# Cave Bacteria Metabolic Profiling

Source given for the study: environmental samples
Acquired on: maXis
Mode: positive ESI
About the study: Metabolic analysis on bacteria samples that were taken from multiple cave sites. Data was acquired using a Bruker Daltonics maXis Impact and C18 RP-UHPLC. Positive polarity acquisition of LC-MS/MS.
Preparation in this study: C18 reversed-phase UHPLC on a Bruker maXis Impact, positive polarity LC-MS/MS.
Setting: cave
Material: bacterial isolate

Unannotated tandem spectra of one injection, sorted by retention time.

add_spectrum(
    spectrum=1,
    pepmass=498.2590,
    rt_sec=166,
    ions=[(231.099, 9999), (155.083, 5400), (127.088, 3498), (232.102, 1130), (240.172, 444), (156.086, 441), (268.169, 403), (110.072, 360), (169.134, 344), (128.090, 326), (187.110, 317), (330.168, 278), (250.157, 275), (183.151, 273), (193.109, 255), (213.126, 250), (201.124, 229), (496.291, 225), (129.104, 222), (120.082, 212), (244.130, 210)]
)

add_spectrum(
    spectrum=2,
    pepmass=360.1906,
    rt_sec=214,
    ions=[(203.121, 9999), (155.118, 7709), (120.081, 6679), (263.139, 5942), (110.071, 4025), (130.051, 3276), (244.130, 3122), (126.055, 3047), (217.131, 2544), (195.111, 2357), (227.100, 2314), (158.099, 2273), (204.125, 2273), (169.132, 2221), (104.052, 2179), (231.114, 2033), (110.097, 1889), (147.079, 1813), (129.102, 1727), (142.069, 1651), (211.139, 1583), (245.132, 1446), (251.119, 1446), (146.095, 1302), (324.160, 1302), (259.119, 1285), (186.090, 1277), (136.074, 1217), (183.112, 1217), (217.157, 1157), (197.127, 1106), (296.160, 1089), (132.080, 1055), (228.102, 1038), (229.112, 1038), (232.115, 1038)]
)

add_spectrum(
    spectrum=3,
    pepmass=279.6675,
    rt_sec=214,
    ions=[(120.081, 9999), (171.149, 4692), (182.117, 2553), (103.054, 2175), (199.144, 1781), (263.139, 1631), (121.086, 1094), (172.151, 1018), (180.101, 934), (166.086, 773), (135.107, 698), (155.119, 624), (98.061, 617), (169.132, 598), (197.128, 459), (200.144, 438), (126.055, 429), (104.059, 390), (93.070, 340), (195.113, 340), (183.121, 332), (77.040, 319), (201.123, 319), (167.119, 316), (117.106, 305), (86.094, 299), (110.070, 284), (141.100, 262), (84.080, 253), (149.022, 249), (261.064, 232), (143.154, 228), (116.071, 227), (119.071, 221), (98.023, 214), (107.050, 210)]
)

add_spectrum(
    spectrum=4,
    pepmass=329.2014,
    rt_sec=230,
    ions=[(171.149, 9999), (199.144, 5576), (120.080, 4028), (263.138, 1988), (197.129, 1839), (169.133, 1638), (172.151, 1589), (243.150, 1310), (298.210, 977), (129.102, 938), (146.096, 801), (98.059, 740), (136.076, 715), (200.147, 691), (166.086, 637), (103.054, 627), (189.077, 618), (183.148, 582), (244.153, 539), (252.207, 539), (181.133, 536), (280.200, 524), (167.119, 518), (130.085, 487), (264.144, 487), (167.087, 460), (110.072, 457), (116.070, 457), (105.075, 445), (198.131, 435), (271.146, 435), (159.095, 432), (192.080, 423), (126.054, 417), (170.140, 417), (175.117, 399)]
)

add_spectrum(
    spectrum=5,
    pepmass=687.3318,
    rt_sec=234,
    ions=[(229.155, 9999), (217.081, 2046), (212.102, 1406), (230.157, 1202), (534.217, 1158), (440.248, 943), (251.150, 879), (183.149, 867), (167.081, 858), (185.092, 716), (211.144, 652), (309.144, 636), (288.118, 615), (685.363, 610), (189.088, 602), (223.155, 512), (110.071, 384), (647.301, 377), (184.108, 366), (516.209, 360), (332.159, 348), (419.191, 345), (195.076, 336), (171.076, 335), (314.148, 328), (439.289, 320), (120.080, 316), (535.219, 313), (441.250, 292), (235.107, 286), (218.083, 285), (472.202, 282), (157.097, 276), (470.201, 240), (385.243, 235), (86.097, 233)]
)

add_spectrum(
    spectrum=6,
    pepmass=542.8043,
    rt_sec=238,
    ions=[(263.139, 9999), (360.191, 5810), (197.128, 3654), (230.113, 3418), (169.133, 2507), (296.196, 2254), (264.141, 1455), (331.159, 1416), (119.081, 1285), (361.193, 1242), (298.175, 1197), (198.131, 735), (229.154, 691), (213.087, 681), (195.076, 671), (397.242, 669), (195.112, 664), (126.054, 598), (199.107, 595), (170.135, 562), (116.070, 551), (385.208, 527), (280.164, 521), (181.097, 500), (136.075, 479), (212.104, 471), (120.081, 435), (202.119, 432), (183.149, 421), (379.231, 412), (98.060, 409), (171.150, 409), (215.138, 409), (527.281, 386), (167.116, 377), (284.160, 366)]
)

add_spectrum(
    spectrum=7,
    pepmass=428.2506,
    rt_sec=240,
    ions=[(298.175, 9999), (199.107, 8402), (197.128, 7201), (397.242, 6835), (263.138, 5654), (169.134, 4912), (171.113, 4357), (296.196, 4096), (280.164, 2673), (299.179, 2068), (369.247, 1545), (398.246, 1422), (198.132, 1388), (199.141, 1267), (155.080, 1204), (395.261, 1202), (171.149, 1162), (120.082, 1114), (360.189, 1066), (297.197, 1012), (130.064, 965), (264.140, 784), (379.231, 779), (200.112, 764), (201.122, 764), (279.172, 742), (229.151, 725), (181.099, 708), (129.101, 646), (143.115, 626), (268.204, 623), (209.126, 592), (300.188, 578), (217.132, 567), (236.139, 564), (153.100, 561)]
)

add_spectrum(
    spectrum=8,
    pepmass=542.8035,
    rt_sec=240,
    ions=[(263.138, 9999), (360.190, 5888), (197.128, 4450), (169.133, 4187), (230.111, 3281), (296.195, 2384), (264.142, 2143), (212.101, 2008), (229.155, 1697), (195.075, 1384), (298.177, 1366), (119.081, 1343), (199.108, 1290), (195.111, 1260), (217.133, 1227), (183.147, 1221), (126.054, 1219), (331.158, 1138), (110.071, 1133), (361.194, 1102), (215.138, 970), (213.087, 962), (181.096, 899), (280.166, 899), (171.111, 884), (229.095, 861), (332.164, 762), (120.080, 754), (245.122, 731), (397.242, 698), (171.146, 696), (116.072, 655), (297.197, 640), (155.082, 599), (198.132, 597), (136.076, 571)]
)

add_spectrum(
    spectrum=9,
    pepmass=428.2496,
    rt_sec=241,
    ions=[(298.175, 9999), (197.128, 8656), (397.242, 6332), (171.111, 6020), (263.138, 5810), (199.107, 4763), (169.133, 4738), (296.196, 4462), (120.081, 3581), (229.153, 2575), (280.165, 2193), (159.093, 2040), (110.070, 1925), (395.263, 1855), (130.066, 1549), (155.080, 1549), (183.146, 1549), (299.179, 1434), (181.097, 1411), (197.163, 1341), (279.170, 1341), (379.233, 1327), (116.068, 1257), (199.144, 1235), (166.088, 1219), (171.149, 1204), (183.114, 1188), (278.150, 1181), (314.150, 1142), (367.274, 1135), (330.137, 1119), (200.108, 1112), (268.200, 1104), (237.122, 1097), (297.194, 1097), (398.248, 1058)]
)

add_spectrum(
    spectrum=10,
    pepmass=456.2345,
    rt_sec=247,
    ions=[(136.076, 9999), (235.146, 1542), (292.126, 1354), (110.072, 1305), (439.195, 1242), (137.079, 1015), (229.156, 905), (120.081, 892), (405.208, 887), (217.134, 825), (116.070, 610), (393.185, 493), (286.176, 472), (383.227, 457), (119.049, 431), (86.099, 416), (236.147, 393), (440.195, 345), (183.150, 339), (218.136, 336), (394.195, 329), (183.113, 323), (406.211, 306), (263.136, 301), (195.074, 296), (293.126, 275), (325.164, 265), (193.097, 257), (430.177, 252), (251.150, 242), (366.180, 234), (245.127, 229), (155.083, 224), (159.098, 224), (359.193, 222), (387.191, 222)]
)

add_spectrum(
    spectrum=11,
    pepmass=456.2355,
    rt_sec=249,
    ions=[(136.076, 9999), (235.144, 2641), (110.072, 1926), (439.194, 1745), (229.156, 1468), (229.097, 1272), (405.214, 1146), (292.126, 1120), (183.090, 1006), (129.105, 960), (137.078, 897), (183.150, 897), (383.226, 734), (130.065, 712), (119.049, 695), (116.071, 549), (393.188, 546), (263.135, 511), (188.070, 506), (259.145, 486), (159.090, 480), (217.137, 471), (308.159, 469), (120.083, 460), (249.083, 460), (236.144, 457), (211.146, 446), (199.183, 434), (291.144, 434), (223.151, 429), (340.094, 426), (251.153, 420), (286.175, 414), (367.184, 403), (184.079, 400), (417.229, 394)]
)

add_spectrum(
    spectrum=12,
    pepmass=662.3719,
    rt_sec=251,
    ions=[(245.114, 9999), (397.245, 2571), (496.312, 2165), (298.176, 1726), (583.321, 1495), (246.115, 1422), (455.265, 1380), (342.181, 1346), (244.128, 1222), (120.082, 1167), (197.128, 1128), (296.198, 1022), (169.134, 870), (199.107, 845), (497.315, 842), (230.112, 771), (355.161, 741), (341.184, 740), (217.134, 720), (227.102, 709), (148.061, 688), (427.267, 644), (209.092, 629), (584.325, 616), (593.365, 566), (297.187, 554), (478.301, 554), (472.289, 550), (195.112, 534), (229.157, 516), (555.327, 487), (344.182, 485), (358.213, 485), (398.248, 482), (181.097, 460), (147.076, 448)]
)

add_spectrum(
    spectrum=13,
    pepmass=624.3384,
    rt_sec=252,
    ions=[(622.028, 9999), (229.155, 3881), (212.103, 1338), (540.006, 1251), (281.150, 1030), (309.144, 969), (477.987, 584), (230.158, 562), (302.149, 514), (183.149, 479), (167.082, 452), (395.192, 431), (393.969, 389), (197.128, 369), (606.310, 333), (558.015, 322), (169.133, 308), (296.193, 295), (156.101, 281), (475.992, 276), (455.988, 275), (213.106, 236), (244.127, 235), (211.144, 234), (413.978, 226), (415.971, 217)]
)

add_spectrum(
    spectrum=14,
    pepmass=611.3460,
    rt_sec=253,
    ions=[(245.114, 9999), (201.123, 2834), (183.149, 2551), (197.128, 2512), (116.070, 2279), (169.134, 2176), (212.102, 1865), (296.196, 1666), (583.324, 1610), (455.261, 1582), (492.314, 1533), (229.155, 1438), (246.117, 1432), (120.080, 1385), (195.114, 1306), (217.133, 1284), (427.266, 1246), (342.182, 1229), (227.104, 1197), (136.075, 1186), (461.287, 1134), (181.097, 1075), (259.157, 1050), (209.090, 1005), (395.267, 991), (326.207, 983), (441.762, 970), (584.322, 966), (110.071, 920), (211.144, 920), (230.114, 903), (148.064, 900), (360.195, 843), (198.131, 833), (213.088, 812), (280.155, 805)]
)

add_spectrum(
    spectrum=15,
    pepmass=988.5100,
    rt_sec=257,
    ions=[(988.507, 9999), (480.278, 1750), (482.293, 1367), (365.217, 901), (986.529, 820), (360.189, 723), (337.222, 695), (481.281, 468), (724.396, 465), (263.138, 452), (726.416, 412), (483.304, 333), (985.508, 284), (245.127, 253), (229.153, 253), (725.402, 238), (217.133, 230), (326.204, 224), (211.145, 221), (366.217, 211), (155.083, 202), (244.127, 198), (609.338, 198), (230.112, 191), (338.227, 182), (428.208, 176), (399.197, 174), (361.196, 159), (341.182, 154), (871.463, 145), (183.148, 143), (945.486, 143), (264.138, 136), (727.416, 136), (252.131, 135), (611.346, 133)]
)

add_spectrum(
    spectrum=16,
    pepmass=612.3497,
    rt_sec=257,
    ions=[(199.143, 9999), (171.148, 9569), (344.180, 8085), (227.102, 6733), (342.180, 6342), (583.319, 5688), (120.080, 5248), (455.262, 4748), (199.106, 4499), (245.124, 4367), (229.118, 4079), (584.325, 2917), (197.126, 2583), (217.133, 2428), (472.291, 2402), (201.123, 2385), (86.096, 2308), (427.265, 2051), (298.212, 1982), (230.117, 1957), (228.105, 1896), (486.266, 1896), (209.091, 1861), (195.111, 1858), (200.146, 1784), (360.188, 1703), (247.129, 1600), (296.196, 1592), (263.135, 1416), (345.188, 1326), (441.246, 1278), (229.153, 1274), (428.268, 1248), (395.262, 1244), (554.330, 1240), (181.098, 1205)]
)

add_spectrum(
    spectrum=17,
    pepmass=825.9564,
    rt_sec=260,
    ions=[(344.181, 9999), (583.323, 5595), (227.103, 5561), (230.114, 4934), (725.419, 4489), (199.109, 4433), (707.405, 4409), (360.190, 4353), (200.140, 4238), (229.154, 3750), (708.398, 3740), (584.323, 3383), (296.198, 3117), (229.118, 3034), (197.128, 2741), (395.262, 2663), (626.350, 2464), (496.308, 2202), (361.197, 2191), (169.133, 2176), (244.129, 2165), (187.145, 2149), (155.079, 2114), (455.263, 2104), (245.128, 2077), (183.150, 2063), (715.374, 2001), (159.091, 1996), (418.171, 1882), (715.876, 1852), (263.139, 1795), (693.859, 1789), (331.156, 1780), (374.183, 1754), (247.131, 1749), (708.885, 1717)]
)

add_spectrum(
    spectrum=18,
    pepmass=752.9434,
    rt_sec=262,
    ions=[(360.192, 9999), (263.139, 4929), (361.194, 2381), (264.143, 970), (211.144, 851), (183.150, 820), (751.431, 698), (195.112, 695), (229.155, 691), (638.348, 584), (308.199, 519), (197.128, 427), (296.195, 367), (537.307, 339), (126.056, 327), (230.119, 326), (362.198, 326), (169.134, 300), (733.418, 285), (409.244, 272), (312.189, 256), (422.241, 226), (233.129, 220), (620.336, 219), (737.429, 218), (215.139, 213), (639.354, 211), (360.243, 205), (116.070, 204), (136.076, 203), (376.219, 202), (395.261, 201)]
)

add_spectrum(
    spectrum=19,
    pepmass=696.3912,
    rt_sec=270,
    ions=[(245.114, 9999), (200.140, 3557), (583.323, 2325), (342.181, 1990), (638.350, 1964), (246.118, 1806), (455.266, 1781), (229.153, 1503), (217.132, 1431), (360.190, 1410), (183.114, 1338), (285.198, 1297), (326.210, 1297), (195.113, 1255), (201.123, 1244), (472.289, 1229), (473.285, 1214), (537.302, 1200), (244.130, 1078), (427.273, 1074), (263.139, 1023), (120.081, 1020), (228.133, 966), (365.212, 854), (486.273, 832), (409.241, 789), (155.118, 768), (456.264, 721), (394.192, 713), (426.269, 713), (359.203, 707), (201.145, 688), (211.145, 688), (584.325, 671), (331.161, 638), (314.189, 635)]
)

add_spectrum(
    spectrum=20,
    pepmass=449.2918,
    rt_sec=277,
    ions=[(256.239, 9999), (381.287, 3056), (257.241, 1488), (254.259, 1139), (200.103, 1033), (197.129, 998), (382.289, 926), (177.151, 890), (447.294, 875), (155.119, 870), (201.088, 865), (173.131, 718), (213.190, 703), (138.093, 626), (171.148, 623), (297.265, 618), (241.085, 604), (363.276, 586), (195.075, 545), (280.240, 533), (169.150, 485), (364.270, 485), (155.079, 480), (281.237, 468), (238.226, 431), (168.142, 410), (126.057, 407), (434.350, 407), (263.213, 405), (110.095, 395), (298.251, 393), (183.114, 390), (140.070, 385), (230.111, 385), (229.154, 378), (95.086, 376)]
)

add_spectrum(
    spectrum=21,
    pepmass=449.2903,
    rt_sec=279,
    ions=[(256.238, 9999), (197.129, 4829), (447.291, 4082), (381.285, 3269), (363.269, 2820), (191.145, 2607), (269.129, 2522), (357.106, 2522), (257.242, 2435), (129.102, 2392), (218.123, 2350), (201.090, 2286), (344.747, 2286), (428.687, 2286), (364.278, 2264), (235.216, 2201), (297.273, 2158), (382.289, 2093), (182.097, 2073), (371.306, 2073), (410.209, 2073), (230.116, 2030), (126.059, 2008), (193.109, 2008), (254.261, 2008), (233.191, 1987), (229.151, 1944), (315.275, 1880), (131.056, 1859), (380.298, 1859), (84.045, 1837), (362.157, 1816), (177.150, 1794), (181.130, 1794), (235.110, 1794), (290.689, 1794)]
)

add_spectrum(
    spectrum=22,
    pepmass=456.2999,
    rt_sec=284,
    ions=[(256.238, 9999), (381.285, 4604), (257.241, 2281), (200.103, 1074), (297.262, 994), (254.258, 983), (201.087, 932), (452.358, 925), (382.288, 821), (115.087, 746), (363.275, 744), (197.129, 709), (280.238, 703), (155.118, 694), (230.112, 694), (191.147, 623), (241.081, 617), (177.149, 587), (168.144, 564), (185.164, 563), (355.267, 557), (119.082, 502), (298.254, 499), (142.160, 465), (263.212, 441), (238.218, 409), (86.096, 407), (380.300, 392), (239.212, 387), (98.060, 356), (126.057, 349), (195.076, 346), (241.180, 334), (227.186, 327), (218.114, 319), (453.362, 316)]
)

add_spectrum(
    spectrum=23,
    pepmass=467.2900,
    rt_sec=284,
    ions=[(256.238, 9999), (467.289, 3755), (257.241, 2834), (431.770, 1113), (233.189, 898), (129.100, 862), (154.159, 853), (367.742, 662), (214.212, 587), (435.218, 570), (235.119, 561), (423.267, 543), (250.214, 499), (445.276, 488), (214.117, 482), (169.131, 471), (432.275, 462), (172.107, 446), (142.159, 440), (115.088, 420), (278.209, 403), (367.262, 402), (381.282, 394), (409.264, 392), (382.286, 365), (340.265, 352), (317.212, 343), (344.741, 339), (295.237, 335), (95.085, 317), (283.237, 312), (239.216, 301), (228.132, 295), (458.290, 280), (117.102, 277), (229.148, 277)]
)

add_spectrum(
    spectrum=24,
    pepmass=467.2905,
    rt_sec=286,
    ions=[(256.238, 9999), (142.159, 3991), (129.103, 3969), (467.291, 2573), (257.241, 1911), (233.189, 1695), (186.123, 1633), (241.228, 1428), (369.285, 1391), (283.237, 1088), (340.257, 1029), (143.163, 748), (458.788, 723), (431.770, 672), (238.219, 666), (167.147, 638), (325.129, 638), (327.202, 607), (154.161, 604), (235.117, 604), (458.281, 590), (239.225, 587), (168.146, 543), (284.241, 543), (224.169, 467), (234.193, 447), (228.132, 438), (295.234, 436), (130.105, 427), (336.761, 427), (266.208, 424), (254.255, 416), (387.251, 413), (117.105, 396), (120.082, 396), (110.070, 388)]
)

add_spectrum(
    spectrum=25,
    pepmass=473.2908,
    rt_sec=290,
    ions=[(256.238, 9999), (120.080, 3195), (381.285, 2683), (110.069, 1726), (257.243, 1551), (382.285, 1313), (363.274, 1125), (263.212, 1113), (298.251, 1044), (239.225, 963), (470.366, 900), (129.102, 844), (241.083, 838), (169.154, 826), (297.264, 813), (219.147, 788), (254.265, 788), (191.148, 776), (177.153, 769), (225.121, 707), (200.105, 701), (439.281, 694), (395.156, 688), (268.125, 676), (399.292, 657), (155.082, 651), (452.365, 632), (186.092, 594), (84.101, 569), (349.183, 569), (110.084, 557), (205.104, 557), (244.130, 557), (135.078, 544), (371.307, 544), (227.196, 538)]
)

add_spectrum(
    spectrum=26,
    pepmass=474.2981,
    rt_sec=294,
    ions=[(256.238, 9999), (474.297, 4982), (257.240, 2231), (438.781, 1240), (374.752, 1130), (381.283, 1095), (416.775, 882), (439.281, 831), (142.049, 744), (220.197, 744), (301.222, 738), (429.775, 709), (110.070, 686), (417.272, 663), (120.080, 657), (447.266, 646), (200.105, 634), (286.135, 634), (394.196, 634), (431.229, 623), (240.139, 617), (456.229, 617), (465.287, 617), (129.106, 611), (284.262, 588), (368.216, 577), (266.124, 571), (374.833, 542), (365.748, 531), (416.275, 519), (130.068, 513), (415.780, 507), (277.178, 502), (449.231, 502), (177.073, 496), (346.204, 496)]
)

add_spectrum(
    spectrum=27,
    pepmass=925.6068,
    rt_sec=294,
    ions=[(925.606, 9999), (256.240, 2141), (922.002, 2081), (923.012, 750), (894.016, 740), (360.189, 503), (546.333, 454), (244.129, 449), (808.404, 449), (341.185, 444), (680.101, 434), (907.598, 434), (922.507, 434), (755.891, 429), (543.725, 424), (587.960, 390), (215.143, 380), (415.184, 380), (256.297, 375), (316.196, 375), (602.232, 375), (213.158, 370), (642.669, 370), (267.215, 365), (171.112, 360), (546.203, 360), (364.246, 355), (172.096, 350), (508.176, 350), (664.311, 350), (229.153, 340), (670.368, 340), (880.893, 340), (586.405, 335), (344.192, 330), (429.210, 330)]
)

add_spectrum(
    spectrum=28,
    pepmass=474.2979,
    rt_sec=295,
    ions=[(256.238, 9999), (257.241, 2158), (120.081, 1665), (159.086, 1600), (474.299, 1237), (129.101, 1107), (110.071, 1088), (363.279, 1033), (229.157, 1014), (183.092, 986), (254.260, 902), (297.264, 902), (240.095, 893), (284.272, 884), (122.094, 856), (438.790, 846), (382.286, 828), (160.097, 790), (214.009, 781), (268.083, 772), (300.092, 772), (344.209, 772), (381.284, 772), (211.114, 754), (264.832, 754), (415.217, 754), (438.251, 744), (270.188, 735), (180.082, 726), (194.080, 707), (446.210, 707), (177.158, 698), (216.140, 698), (280.041, 698), (116.088, 688), (225.160, 688)]
)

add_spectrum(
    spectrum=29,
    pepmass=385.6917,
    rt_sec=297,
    ions=[(130.066, 9999), (298.110, 7240), (159.093, 6967), (297.123, 4980), (146.066, 3217), (280.098, 3088), (170.060, 2959), (215.069, 2922), (132.082, 2261), (179.060, 2206), (120.079, 2132), (205.131, 2114), (129.099, 2096), (152.041, 2096), (309.133, 1985), (225.092, 1966), (258.124, 1966), (167.090, 1893), (233.085, 1838), (119.050, 1820), (188.073, 1820), (86.098, 1747), (131.068, 1747), (239.081, 1728), (253.077, 1728), (256.096, 1691), (315.134, 1672), (145.811, 1654), (245.095, 1654), (281.106, 1636), (110.100, 1617), (231.100, 1617), (276.983, 1617), (154.047, 1581), (177.123, 1544), (138.091, 1526)]
)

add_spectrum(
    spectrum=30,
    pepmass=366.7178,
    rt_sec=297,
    ions=[(188.070, 9999), (130.065, 7538), (159.092, 7270), (146.059, 3608), (200.104, 3137), (170.059, 3000), (266.210, 2276), (131.068, 2074), (257.173, 2074), (132.080, 2024), (292.142, 1940), (145.063, 1888), (169.061, 1871), (142.064, 1838), (189.075, 1821), (238.214, 1804), (194.099, 1787), (158.092, 1754), (246.120, 1720), (256.225, 1720), (130.098, 1703), (118.065, 1636), (141.066, 1534), (228.096, 1467), (237.253, 1467), (305.038, 1433), (355.223, 1416), (120.081, 1383), (200.140, 1366), (117.067, 1282), (227.117, 1282), (101.074, 1248), (238.129, 1248), (323.094, 1248), (95.065, 1231), (144.086, 1231)]
)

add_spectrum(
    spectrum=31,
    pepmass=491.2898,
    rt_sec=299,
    ions=[(256.238, 9999), (110.072, 4126), (491.294, 3820), (257.243, 2450), (156.081, 2024), (214.058, 2024), (185.130, 1948), (382.166, 1826), (129.104, 1795), (314.146, 1720), (336.195, 1705), (226.152, 1644), (200.118, 1628), (456.261, 1598), (228.091, 1583), (155.083, 1567), (212.158, 1476), (297.126, 1446), (269.163, 1431), (130.065, 1400), (391.749, 1369), (421.180, 1369), (233.189, 1324), (215.063, 1308), (437.229, 1294), (188.111, 1263), (214.129, 1248), (313.663, 1248), (381.278, 1248), (435.174, 1248), (224.838, 1233), (290.209, 1218), (84.081, 1172), (217.129, 1172), (424.261, 1172), (130.110, 1157)]
)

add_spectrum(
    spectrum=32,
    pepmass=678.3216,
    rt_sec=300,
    ions=[(325.129, 9999), (183.149, 5663), (353.122, 4748), (211.144, 3813), (326.134, 2805), (354.125, 1970), (326.204, 1920), (450.176, 1612), (116.070, 1411), (231.096, 1311), (327.204, 1242), (120.081, 947), (258.053, 941), (229.154, 903), (327.144, 891), (628.298, 884), (110.073, 853), (212.142, 847), (233.188, 828), (230.152, 815), (86.093, 727), (294.183, 715), (232.106, 696), (167.112, 684), (363.172, 677), (419.714, 659), (184.155, 646), (234.195, 640), (468.253, 633), (616.831, 627), (267.128, 621), (104.054, 608), (296.160, 590), (394.172, 565), (155.092, 539), (451.196, 539)]
)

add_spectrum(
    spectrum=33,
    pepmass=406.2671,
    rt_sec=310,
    ions=[(406.266, 9999), (246.120, 1449), (264.130, 1389), (222.123, 846), (110.071, 511), (156.074, 491), (84.046, 403), (183.145, 387), (98.059, 379), (129.100, 371), (226.155, 367), (315.772, 351), (280.104, 347), (359.240, 331), (188.147, 323), (203.116, 319), (145.020, 311), (135.004, 303), (229.163, 303), (341.237, 303), (201.011, 299), (157.119, 295), (84.085, 287), (120.080, 287), (236.133, 287), (342.180, 287), (363.149, 287), (165.066, 283), (265.159, 283), (267.069, 279), (289.136, 279), (139.074, 275), (311.169, 275), (106.048, 271), (194.057, 271), (322.069, 271)]
)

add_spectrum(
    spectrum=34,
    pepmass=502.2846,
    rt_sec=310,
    ions=[(86.096, 9999), (113.071, 7875), (110.072, 7201), (136.075, 6733), (228.161, 6215), (434.224, 6113), (243.133, 6010), (343.195, 6010), (200.163, 5649), (324.228, 5493), (185.089, 5439), (253.121, 5283), (183.147, 5078), (341.234, 4973), (185.165, 4921), (487.711, 4921), (125.067, 4819), (120.080, 4611), (129.101, 4611), (312.160, 4611), (101.073, 4560), (308.167, 4560), (96.102, 4506), (229.121, 4455), (306.693, 4404), (201.125, 4353), (256.157, 4353), (448.720, 4299), (476.746, 4299), (317.144, 4196), (396.710, 4145), (159.092, 4094), (282.164, 4094), (211.147, 3989), (374.185, 3989), (395.057, 3989)]
)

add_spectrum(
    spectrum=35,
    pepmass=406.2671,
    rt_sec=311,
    ions=[(406.266, 9999), (264.130, 3881), (265.128, 652), (222.127, 583), (246.122, 561), (261.160, 504), (233.192, 487), (223.122, 456), (350.243, 404), (255.099, 395), (155.819, 383), (324.199, 383), (333.194, 378), (266.186, 374), (228.997, 361), (378.687, 361), (197.140, 356), (260.159, 356), (375.376, 356), (370.246, 352), (185.834, 339), (291.224, 339), (383.854, 330), (404.262, 326), (344.345, 322), (193.051, 317), (239.145, 317), (277.953, 317), (338.995, 313), (224.106, 309), (253.109, 309), (184.155, 304), (110.071, 300), (259.124, 296), (273.001, 296), (63.977, 291)]
)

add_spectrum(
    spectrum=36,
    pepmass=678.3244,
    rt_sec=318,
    ions=[(325.129, 9999), (183.150, 6406), (211.144, 5683), (353.123, 5390), (258.051, 3711), (326.206, 2512), (326.133, 1947), (450.176, 1621), (229.154, 1553), (354.126, 1389), (240.041, 1387), (184.151, 958), (259.054, 695), (327.134, 688), (327.211, 681), (116.070, 628), (451.180, 575), (212.148, 555), (563.260, 471), (230.152, 319), (355.127, 296), (212.048, 285), (197.129, 250), (215.140, 239), (130.077, 204), (241.041, 201)]
)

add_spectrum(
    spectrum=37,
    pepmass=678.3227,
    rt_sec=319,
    ions=[(325.128, 9999), (183.150, 7543), (353.124, 6088), (211.144, 5595), (326.133, 2553), (326.206, 2381), (258.051, 2214), (354.127, 1750), (240.040, 1610), (450.172, 1598), (116.071, 1205), (184.151, 1127), (229.153, 1072), (212.145, 1022), (259.054, 814), (269.066, 506), (201.121, 480), (327.212, 474), (114.091, 454), (230.156, 454), (556.816, 451), (355.134, 444), (84.081, 438), (327.130, 425), (451.178, 408), (678.328, 392), (326.260, 363), (266.127, 349), (329.157, 304), (390.074, 291), (217.132, 281), (535.262, 281), (159.103, 271), (506.121, 268), (269.034, 258), (273.122, 258)]
)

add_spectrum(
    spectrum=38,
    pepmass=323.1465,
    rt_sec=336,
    ions=[(323.148, 9999), (251.123, 2168), (154.086, 1466), (103.056, 1440), (278.018, 1293), (233.111, 1244), (279.031, 1207), (121.027, 1182), (260.012, 1120), (164.043, 1022), (303.141, 985), (140.918, 887), (203.184, 875), (138.099, 850), (173.135, 850), (126.865, 825), (193.172, 825), (237.148, 825), (144.045, 788), (180.019, 788), (208.845, 776), (237.098, 776), (81.960, 763), (153.148, 763), (190.930, 763), (236.124, 763), (275.090, 763), (226.143, 751), (261.135, 751), (302.668, 751), (305.139, 751), (93.069, 739), (153.978, 739), (176.080, 739), (219.079, 739), (120.082, 726)]
)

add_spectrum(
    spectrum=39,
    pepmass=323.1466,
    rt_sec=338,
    ions=[(323.145, 9999), (251.127, 2783), (154.084, 2156), (278.020, 1749), (110.071, 1551), (308.034, 1490), (260.013, 1440), (172.096, 1428), (99.044, 1182), (158.095, 1084), (207.056, 1084), (235.956, 1084), (134.050, 1059), (231.063, 1034), (158.050, 973), (250.114, 923), (86.063, 899), (211.097, 887), (116.069, 875), (129.101, 875), (109.101, 862), (200.983, 837), (261.009, 837), (264.133, 837), (208.974, 825), (215.092, 825), (226.143, 813), (216.980, 801), (237.047, 788), (241.126, 788), (290.018, 788), (167.072, 763), (172.051, 763), (84.079, 751), (152.996, 751), (220.006, 751)]
)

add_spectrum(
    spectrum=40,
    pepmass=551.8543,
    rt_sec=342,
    ions=[(159.091, 9999), (129.103, 7192), (136.077, 6982), (132.080, 4794), (264.136, 4716), (249.160, 4587), (216.135, 4253), (184.205, 4099), (241.132, 3867), (130.063, 3813), (298.155, 3632), (543.335, 3581), (185.168, 3479), (119.056, 3169), (86.095, 3144), (529.848, 3144), (229.155, 3042), (185.210, 3015), (481.258, 2885), (287.158, 2810), (520.835, 2602), (284.714, 2527), (353.128, 2527), (337.173, 2500), (479.809, 2500), (170.064, 2370), (425.135, 2293), (101.110, 2268), (147.043, 2242), (187.087, 2242), (230.163, 2217), (286.154, 2191), (413.758, 2165), (535.320, 2165), (117.058, 2138), (215.136, 2087)]
)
